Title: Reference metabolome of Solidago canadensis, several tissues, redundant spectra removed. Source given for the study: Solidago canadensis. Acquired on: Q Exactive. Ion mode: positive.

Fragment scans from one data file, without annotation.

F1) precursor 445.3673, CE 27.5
[445.3654,83.6]
[427.3593,54.9]
[205.1225,27.2]
[202.0991,36.3]
[167.0707,49.9]
[165.0911,100.0]
[97.1016,30.8]
[95.0860,34.3]
[83.0862,44.5]
[81.0707,26.9]
[71.0863,33.6]
[69.0706,60.2]
[57.0707,34.7]
[55.0551,38.1]

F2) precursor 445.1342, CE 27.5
[359.0283,5.4]
[353.0875,2.3]
[177.0546,100.0]
[167.0554,3.0]
[149.0596,6.2]
[147.0441,4.3]
[145.0284,43.4]
[117.0337,14.4]
[91.0585,6.6]
[89.0392,5.0]
[86.0971,10.7]
[85.0290,3.4]
[72.0816,4.4]
[70.0658,2.7]

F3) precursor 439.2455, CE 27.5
[439.2457,100.0]
[380.2197,1.7]
[357.2054,1.3]
[340.1967,0.5]
[339.1932,11.2]
[95.0860,0.5]

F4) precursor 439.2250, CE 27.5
[439.2235,100.0]
[421.3472,9.6]
[369.7906,9.2]
[243.8789,11.2]
[175.0272,13.3]
[145.1015,11.5]
[119.0859,14.3]
[107.0861,16.2]
[105.0702,11.3]
[95.0862,16.8]
[93.0703,10.5]
[81.0707,22.8]
[67.0550,12.4]
[56.9656,16.2]

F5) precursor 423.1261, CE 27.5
[423.1277,100.0]
[290.0554,1.3]
[262.3095,1.4]
[229.2151,1.7]
[221.2518,1.4]
[193.8879,1.7]
[156.0426,6.3]
[54.9981,1.5]

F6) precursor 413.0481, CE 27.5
[413.0482,100.0]
[369.0563,10.1]
[270.9790,1.8]
[189.4019,2.1]
[132.2851,1.8]
[72.1214,1.7]
[70.8436,4.3]
[70.8396,4.0]
[60.2452,2.2]

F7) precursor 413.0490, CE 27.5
[413.0481,95.0]
[369.0566,12.4]
[351.0388,9.4]
[345.0498,17.5]
[327.0391,28.7]
[219.0178,25.7]
[201.0072,100.0]
[186.0556,5.7]
[182.9966,33.9]
[164.9866,5.3]
[127.0393,9.0]
[116.9863,5.4]
[98.9758,5.2]
[70.0726,5.8]

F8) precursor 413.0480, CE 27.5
[413.0481,100.0]
[369.0583,11.5]
[201.0071,4.2]
[164.9955,2.0]
[156.0416,1.9]
[97.0917,1.1]

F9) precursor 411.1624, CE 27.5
[411.1622,100.0]
[309.1189,1.2]
[291.1080,0.7]
[267.1083,3.9]
[249.1118,0.5]
[249.0976,1.0]
[207.0873,0.6]
[147.0437,1.7]
[85.0288,0.5]

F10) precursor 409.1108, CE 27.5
[409.1108,100.0]
[318.0728,0.9]
[204.9497,1.9]
[156.0429,1.6]
[140.9884,0.8]
[118.0867,2.5]
[71.0440,0.8]

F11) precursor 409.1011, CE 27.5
[349.0805,17.9]
[321.0493,29.7]
[279.0388,71.8]
[261.0279,18.2]
[255.0386,9.2]
[237.0282,100.0]
[219.0176,44.3]
[177.0073,8.9]
[146.9965,11.0]
[134.9964,8.3]
[128.9860,14.9]
[116.9862,20.3]
[110.9756,7.9]
[98.9759,31.2]

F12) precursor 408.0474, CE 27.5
[403.0418,24.9]
[402.9742,6.4]
[385.0313,15.3]
[373.4623,4.8]
[372.9625,5.8]
[301.0107,7.1]
[284.0473,7.6]
[263.0283,7.0]
[262.0323,9.1]
[261.0307,100.0]
[243.0192,5.9]
[219.0201,25.8]
[177.0095,15.4]
[119.0192,6.7]

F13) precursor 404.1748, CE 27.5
[404.1744,100.0]
[344.1533,6.6]
[276.0545,21.9]
[253.0385,92.8]
[244.1224,9.8]
[235.0278,43.0]
[226.1117,13.0]
[158.0125,8.8]
[153.0072,9.4]
[137.0598,40.9]
[134.9967,45.7]
[116.9862,46.5]
[98.9758,37.6]
[56.9657,12.1]

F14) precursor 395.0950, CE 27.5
[395.0951,100.0]
[342.2235,2.0]
[215.0621,1.9]
[115.0388,1.8]
[98.9757,1.7]
[85.0289,2.3]

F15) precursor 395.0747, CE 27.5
[395.0730,35.6]
[369.0858,12.0]
[327.0750,100.0]
[309.0638,23.1]
[237.0281,33.6]
[225.0434,8.2]
[219.0171,15.1]
[207.0330,10.1]
[177.0074,9.9]
[128.9861,13.2]
[116.9862,18.5]
[98.9759,27.2]
[91.0550,10.2]
[56.9657,11.2]

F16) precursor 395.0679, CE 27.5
[293.0352,41.5]
[287.0244,68.6]
[275.0610,61.1]
[275.0248,69.4]
[231.0349,35.0]
[203.0405,35.3]
[199.0452,38.4]
[187.0453,100.0]
[173.0297,34.9]
[169.0348,47.1]
[161.0298,41.2]
[145.0347,80.5]
[131.0191,57.7]
[119.0192,78.3]

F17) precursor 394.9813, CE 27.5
[394.9809,100.0]
[296.9774,41.9]
[287.0244,2.0]
[275.0612,5.9]
[275.0253,2.4]
[248.8965,7.6]
[222.9886,8.3]
[203.0399,2.0]
[187.0448,3.4]
[156.0418,2.3]
[145.0348,3.0]
[119.0190,2.7]
[112.8963,2.1]
[94.9302,5.3]

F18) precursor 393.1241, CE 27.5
[333.1030,55.7]
[305.0717,23.4]
[279.0921,17.7]
[273.0820,63.7]
[263.0611,40.1]
[245.0507,100.0]
[221.0507,52.4]
[173.0296,30.3]
[171.0502,15.9]
[161.0296,16.5]
[155.0189,19.1]
[152.0566,13.8]
[145.0346,18.7]
[119.0191,18.9]

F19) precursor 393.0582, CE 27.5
[393.0577,100.0]
[352.3240,8.7]
[187.0464,12.1]
[61.9216,9.9]
[59.0779,7.9]
[55.0286,9.5]

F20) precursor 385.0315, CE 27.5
[385.0320,15.0]
[303.0089,9.1]
[301.0098,11.0]
[279.0063,22.9]
[278.0101,6.8]
[277.0085,24.6]
[261.0305,100.0]
[260.9975,11.0]
[258.9980,11.2]
[219.0200,22.4]
[177.0095,12.4]
[134.9965,26.1]
[116.9862,22.0]
[98.9758,16.1]

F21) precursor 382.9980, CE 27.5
[303.0087,24.6]
[301.0103,12.4]
[300.0239,7.2]
[284.9976,8.8]
[278.0112,6.2]
[277.0083,100.0]
[261.0309,9.5]
[258.9977,44.9]
[219.0195,6.6]
[153.0071,18.3]
[134.9966,70.6]
[116.9862,66.0]
[98.9759,44.2]
[56.9656,12.4]

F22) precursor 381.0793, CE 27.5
[381.0793,100.0]
[302.7752,1.3]
[299.9468,1.1]
[198.8095,1.1]

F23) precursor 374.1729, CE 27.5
[374.1744,24.6]
[300.1360,9.9]
[221.1734,3.0]
[220.1696,100.0]
[202.1591,48.2]
[176.1435,18.8]
[162.0914,2.6]
[158.0964,2.6]
[144.0808,7.0]
[125.0000,9.8]
[118.0655,4.2]
[98.9846,2.2]
[86.0971,4.5]

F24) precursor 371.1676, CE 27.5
[371.1677,100.0]
[353.2073,0.7]
[209.1159,1.4]

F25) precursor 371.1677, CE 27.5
[371.1676,100.0]
[285.0949,0.9]
[209.1165,0.6]
[177.0546,0.5]
[163.0390,1.0]
[106.0656,1.0]
[91.0580,0.7]
[81.0705,0.6]
[71.0498,0.5]
[70.0658,0.9]
[69.9969,1.4]

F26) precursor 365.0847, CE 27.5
[333.0631,3.5]
[320.2993,3.2]
[245.0516,10.4]
[244.9977,3.5]
[203.0528,100.0]
[185.0425,39.6]
[173.0307,2.6]
[171.0513,4.6]
[161.0298,4.0]
[145.0353,2.9]
[145.0169,2.9]
[119.0198,4.6]
[70.8823,8.1]

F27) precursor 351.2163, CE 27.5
[351.2139,52.6]
[333.2059,87.0]
[315.1955,87.8]
[297.1849,58.1]
[133.1013,60.9]
[121.1015,54.3]
[119.0858,61.8]
[107.0860,100.0]
[105.0703,77.0]
[95.0860,56.3]
[93.0705,73.0]
[91.0549,49.9]
[81.0705,69.5]
[67.0550,44.9]

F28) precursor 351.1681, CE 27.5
[182.0813,2.8]
[177.0547,3.8]
[147.0441,3.2]
[145.0287,2.0]
[101.1078,2.5]
[101.0714,100.0]
[86.0971,2.4]
[60.0453,9.3]
[59.0613,49.5]

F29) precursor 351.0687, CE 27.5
[351.0684,100.0]
[309.0954,9.2]
[291.0851,10.0]
[284.1979,3.2]
[274.0274,3.3]
[243.0334,3.9]
[231.0340,8.6]
[156.0424,5.7]
[98.9755,2.8]
[70.9506,7.4]

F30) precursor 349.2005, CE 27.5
[349.1990,100.0]
[137.0961,9.3]
[133.1012,13.7]
[125.0963,12.9]
[121.1015,9.6]
[119.0857,18.6]
[107.0858,18.0]
[105.0703,16.7]
[95.0860,16.4]
[93.0704,13.5]
[91.0548,13.5]
[81.0705,22.1]
[79.0550,9.1]
[69.0343,12.0]

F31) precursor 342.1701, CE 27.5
[337.1644,20.5]
[319.1541,100.0]
[268.0423,11.9]
[224.0806,35.4]
[210.0624,16.8]
[206.0701,18.1]
[189.0438,11.9]
[188.0595,12.2]
[164.0566,11.6]
[160.0648,14.6]
[134.9966,12.1]
[116.9862,16.5]
[98.9757,16.2]
[56.9656,50.3]

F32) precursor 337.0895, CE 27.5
[337.0896,100.0]
[229.0207,3.3]
[220.1060,2.6]
[217.0190,4.3]
[173.0289,3.3]
[170.9405,2.1]
[157.0346,1.9]
[145.0345,3.9]
[140.0684,4.9]
[131.0185,2.4]
[119.0194,2.1]
[103.9024,2.0]
[74.0972,2.2]
[70.0990,7.7]

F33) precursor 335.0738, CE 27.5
[335.0736,100.0]
[291.9331,3.0]
[138.9398,3.2]
[79.9367,3.5]

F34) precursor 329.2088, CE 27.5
[329.2090,84.1]
[311.2015,2.2]
[176.9895,5.7]
[174.9923,10.3]
[140.0111,2.9]
[116.9952,5.1]
[98.9847,100.0]

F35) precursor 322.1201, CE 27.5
[322.1200,100.0]
[307.0964,49.7]
[292.0730,7.9]
[291.1013,11.3]
[289.0854,6.3]
[279.1016,9.8]
[275.0704,12.2]
[264.0783,7.3]
[261.0910,7.4]
[257.0601,5.5]
[247.0755,14.5]
[229.0648,7.1]
[219.0806,11.2]
[191.0857,5.3]

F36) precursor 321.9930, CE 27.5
[321.9940,7.4]
[299.9802,2.4]
[298.9797,46.2]
[280.9672,2.1]
[274.9767,3.1]
[256.9761,26.3]
[242.0361,5.6]
[220.0213,7.0]
[219.0201,100.0]
[214.9655,6.6]
[201.0091,4.7]
[177.0095,10.4]
[98.9760,2.3]

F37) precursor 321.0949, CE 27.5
[289.0403,20.4]
[279.0926,35.3]
[247.0302,100.0]
[233.0507,24.9]
[229.0195,18.6]
[215.0038,44.6]
[187.0090,30.1]
[173.0293,18.8]
[161.0297,28.6]
[137.0297,23.3]
[133.0348,30.2]
[131.0193,20.7]
[119.0193,95.7]
[101.0088,21.1]

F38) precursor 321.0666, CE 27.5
[321.0659,13.2]
[249.0458,17.2]
[242.0510,6.3]
[231.0350,21.4]
[219.0351,100.0]
[213.0244,14.3]
[201.0243,31.1]
[185.0293,5.8]
[175.0452,7.6]
[173.0296,35.0]
[155.0188,10.7]
[133.0346,8.1]
[131.0191,18.8]
[119.0192,14.4]

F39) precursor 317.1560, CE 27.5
[317.1560,100.0]
[273.1657,6.3]
[261.1299,4.0]
[241.1027,3.4]
[219.0893,4.5]
[218.0876,88.7]
[201.0774,3.3]
[200.0770,55.3]
[176.0770,16.9]
[174.0978,6.3]
[158.0665,3.0]
[119.0858,2.9]
[74.0972,32.0]
[58.0660,7.5]

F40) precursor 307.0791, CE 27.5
[307.0768,100.0]
[247.0294,8.8]
[232.9014,11.3]
[202.8912,43.4]
[193.0028,4.6]
[132.0841,16.6]
[129.0406,3.2]
[119.0193,9.2]
[94.9300,3.5]
[84.0814,9.9]

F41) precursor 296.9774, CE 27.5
[296.9773,100.0]
[261.9265,1.1]
[237.9966,1.4]
[236.9918,0.8]
[232.7500,0.7]
[223.9932,0.7]
[222.9882,21.0]
[164.9353,1.8]
[145.0436,0.6]
[112.8962,5.6]
[105.1107,5.0]
[104.1073,4.5]
[94.9301,2.4]
[87.1004,1.0]

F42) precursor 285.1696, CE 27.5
[285.1685,92.6]
[211.1327,62.1]
[193.1223,94.9]
[119.0858,26.0]
[105.0703,23.9]
[95.0496,34.3]
[91.0547,26.8]
[85.0290,46.4]
[83.0861,28.8]
[81.0705,32.5]
[81.0341,100.0]
[67.0550,27.0]
[57.0343,24.9]
[55.0551,23.2]

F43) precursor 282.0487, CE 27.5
[238.0778,4.1]
[223.0541,4.3]
[222.9940,5.9]
[222.0461,20.5]
[208.0305,18.6]
[194.9990,100.0]
[192.0562,10.2]
[183.0501,5.4]
[179.0041,6.4]
[173.0292,4.3]
[155.0187,2.3]
[150.0772,7.9]
[85.0289,4.1]
[73.0290,2.4]

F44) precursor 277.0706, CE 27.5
[277.0689,97.6]
[259.0590,15.5]
[231.0652,100.0]
[213.0549,25.5]
[203.0703,31.3]
[185.0597,43.9]
[175.0755,38.3]
[175.0392,16.2]
[173.0598,14.9]
[163.0391,16.6]
[157.0650,33.8]
[141.0698,12.8]
[137.0233,16.9]
[129.0700,36.8]

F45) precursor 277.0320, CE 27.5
[277.0314,100.0]
[116.6736,15.9]
[111.5659,14.7]
[81.5005,19.1]
[71.3149,29.8]
[55.8051,16.1]
[54.8745,17.7]

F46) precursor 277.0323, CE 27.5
[277.0328,100.0]
[210.0210,22.3]
[119.0191,27.4]
[98.9755,30.0]
[71.0692,27.7]

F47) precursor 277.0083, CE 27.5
[277.0077,100.0]
[263.0287,14.5]
[261.0303,15.0]
[258.9973,46.5]
[258.9641,15.9]
[256.9673,10.9]
[250.9926,43.2]
[219.0199,14.6]
[153.0070,12.5]
[137.0296,16.3]
[134.9966,46.9]
[119.0191,28.2]
[116.9862,60.2]
[98.9758,51.6]

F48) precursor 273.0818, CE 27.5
[156.0421,100.0]
[130.0631,2.5]
[74.0972,2.8]

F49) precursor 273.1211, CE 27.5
[156.0422,100.0]
[130.0630,3.7]
[74.0972,3.2]

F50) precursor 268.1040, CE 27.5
[268.1042,7.6]
[136.0619,100.0]

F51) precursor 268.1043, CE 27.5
[268.1043,9.8]
[136.0620,100.0]

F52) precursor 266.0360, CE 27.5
[262.0323,2.8]
[261.0307,100.0]
[243.0199,7.5]
[225.0099,2.0]
[219.0201,26.6]
[217.0418,2.5]
[177.0097,21.8]
[137.0297,3.1]
[119.0193,9.6]
[101.0088,2.0]

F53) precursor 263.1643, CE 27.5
[263.1624,100.0]
[245.1541,33.9]
[189.1277,17.7]
[159.1172,27.1]
[145.1012,18.4]
[143.0856,21.2]
[133.1009,19.5]
[131.0857,25.9]
[119.0859,33.8]
[107.0860,22.7]
[105.0704,40.8]
[93.0706,24.7]
[91.0548,20.4]
[81.0707,27.9]

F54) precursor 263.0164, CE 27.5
[263.0154,100.0]
[223.8777,19.4]
[126.9666,22.6]
[56.0115,20.1]

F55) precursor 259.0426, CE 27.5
[259.0427,100.0]
[220.8380,1.3]
[195.2359,1.2]
[127.0393,2.8]
[97.0288,2.7]
[91.0545,1.8]
[85.0290,1.6]
[84.0814,1.5]
[80.0461,1.3]
[56.9655,1.8]

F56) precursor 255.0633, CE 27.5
[255.0624,100.0]
[232.0154,11.1]
[209.1897,11.5]
[189.0004,25.7]
[172.9528,10.5]
[170.9910,29.4]
[112.8961,48.0]
[100.0572,10.0]
[94.9303,10.9]

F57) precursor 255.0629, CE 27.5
[232.0487,2.3]
[208.9964,2.0]
[138.0549,3.4]
[133.0496,2.8]
[123.0555,100.0]
[110.0716,2.3]
[106.0290,5.6]
[85.0290,3.6]
[80.0500,2.0]
[70.0659,2.2]
[69.0342,2.0]
[57.0344,4.6]
[56.9656,2.4]
[55.0188,2.0]

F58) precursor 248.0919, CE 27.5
[248.0919,86.8]
[202.1078,3.2]
[186.9917,2.1]
[178.0500,100.0]
[160.0392,4.1]
[147.0441,13.0]
[119.0494,2.6]
[91.0548,4.6]
[86.0971,3.7]
[81.0708,2.9]
[71.0499,85.6]

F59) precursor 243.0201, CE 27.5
[243.0193,23.5]
[237.9717,6.7]
[232.9663,12.5]
[225.0083,7.1]
[220.0213,11.0]
[219.0200,100.0]
[217.0409,11.8]
[214.9557,11.4]
[177.0096,87.1]
[137.0296,16.9]
[134.9969,7.5]
[119.0192,45.5]
[116.9863,7.5]
[101.0087,5.9]

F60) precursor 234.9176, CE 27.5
[179.1073,2.0]
[136.9404,100.0]
[84.0815,2.1]
[57.0708,2.1]

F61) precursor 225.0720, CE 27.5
[219.0198,17.6]
[211.0092,9.1]
[202.0564,5.7]
[200.0014,10.4]
[179.0400,39.5]
[177.0096,24.7]
[161.0295,14.7]
[160.0457,26.3]
[142.0350,61.0]
[137.0296,45.2]
[124.0248,4.0]
[120.0207,3.3]
[119.0192,100.0]
[101.0090,14.7]

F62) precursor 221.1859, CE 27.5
[104.1074,100.0]
[60.0816,3.2]

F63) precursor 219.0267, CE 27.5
[219.0267,75.3]
[201.0484,20.8]
[102.0920,100.0]
[78.0941,22.6]

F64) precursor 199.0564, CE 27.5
[194.0510,20.9]
[176.0406,34.6]
[175.9854,13.8]
[157.0459,22.2]
[152.0405,21.7]
[137.0295,13.2]
[134.9966,41.7]
[134.0299,100.0]
[119.0192,23.6]
[118.0351,10.5]
[116.9862,46.6]
[116.9728,13.6]
[116.0193,12.7]
[98.9758,41.0]

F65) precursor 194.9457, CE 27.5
[194.9462,37.2]
[161.0298,4.2]
[153.0542,5.5]
[119.0178,4.6]
[94.9302,100.0]
[63.0681,3.7]

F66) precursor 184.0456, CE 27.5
[179.0402,14.5]
[161.0298,12.8]
[160.0457,9.8]
[142.0351,22.9]
[137.0296,45.4]
[125.0001,3.2]
[120.0198,5.1]
[119.0193,100.0]
[101.0089,11.7]
[86.0971,3.9]
[85.0290,3.5]
[73.0292,4.5]
[61.0294,2.9]
[56.9657,5.2]

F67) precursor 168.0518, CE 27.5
[168.0517,6.3]
[163.0467,30.3]
[162.0429,18.0]
[145.0359,73.0]
[145.0105,5.9]
[144.0324,38.4]
[140.0302,20.7]
[139.0270,46.3]
[122.0197,38.6]
[121.0167,100.0]
[119.0192,7.6]
[118.0352,4.6]
[104.0092,4.8]
[103.0063,11.8]

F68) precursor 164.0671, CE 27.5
[160.0455,33.7]
[142.0350,90.2]
[137.0296,37.9]
[124.0244,5.0]
[119.0192,100.0]
[118.0353,8.6]
[101.0087,16.3]
[100.0248,14.1]
[82.0144,2.2]

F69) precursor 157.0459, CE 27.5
[157.0458,3.6]
[153.0071,22.3]
[152.0402,2.5]
[140.0019,3.7]
[134.9966,100.0]
[134.0299,11.5]
[119.0192,2.8]
[118.0351,2.4]
[116.9862,84.3]
[98.9759,60.5]
[71.9527,2.0]
[56.9657,16.4]

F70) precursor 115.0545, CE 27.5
[115.0546,63.8]
[97.0290,14.2]
[89.0393,4.0]
[87.0446,4.5]
[85.0292,3.7]
[73.0768,4.0]
[73.0292,2.8]
[70.0659,100.0]
[69.0343,7.1]
[59.0500,5.0]
[56.0504,2.2]

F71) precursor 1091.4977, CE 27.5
[643.2380,100.0]
[642.2321,16.9]
[584.2211,5.7]
[583.2187,54.5]
[555.2243,17.9]
[496.1700,17.5]
[495.1649,11.5]
[481.1473,8.3]
[469.1881,7.3]
[468.1779,8.3]
[467.1718,14.8]
[453.1512,8.2]
[441.1929,17.6]
[439.1348,6.9]

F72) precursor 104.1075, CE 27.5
[104.1076,100.0]
[98.2076,12.7]
[91.5217,7.4]
[75.8453,7.7]
[71.2982,7.4]
[66.5649,5.5]
[62.6245,6.5]
[60.0816,29.6]
[55.1875,6.8]

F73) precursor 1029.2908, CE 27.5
[1029.2904,100.0]
[867.2364,4.0]
[849.2254,4.1]
[705.1852,4.4]
[687.1760,2.5]
[543.1308,6.6]
[525.1215,3.9]
[381.0785,3.3]
[363.0685,1.7]
[344.8572,3.2]
[284.8366,2.1]
[212.8518,1.3]
[202.8910,3.6]
[156.0421,1.6]
